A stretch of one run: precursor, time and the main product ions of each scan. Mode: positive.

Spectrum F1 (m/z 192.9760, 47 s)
masses = [169.9599,152.0362,151.9494,147.0307,146.0296,129.0202,128.0191,111.0096,110.0087,107.9600,101.0253];
heights = [36,7,39,25,8,100,34,9,3,78,4];

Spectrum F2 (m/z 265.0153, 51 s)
masses = [241.9991,237.0802,218.9832,196.8676,122.0710];
heights = [22,17,100,11,21];

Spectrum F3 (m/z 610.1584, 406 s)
masses = [464.0984,445.1137,301.0699,299.0542];
heights = [3,15,3,100];

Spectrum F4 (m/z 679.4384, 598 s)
masses = [525.6695,358.8904,351.2133,53.0102];
heights = [5,5,100,4];

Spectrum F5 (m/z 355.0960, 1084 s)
masses = [355.0959,156.1380,100.0758,57.0705];
heights = [33,100,11,55];

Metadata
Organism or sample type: Solanum asperum
Acquired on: Q Exactive Plus
Preparation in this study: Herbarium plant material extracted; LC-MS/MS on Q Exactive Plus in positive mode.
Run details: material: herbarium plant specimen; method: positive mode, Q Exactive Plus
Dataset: RFA Herbarium Solanum samples 2018
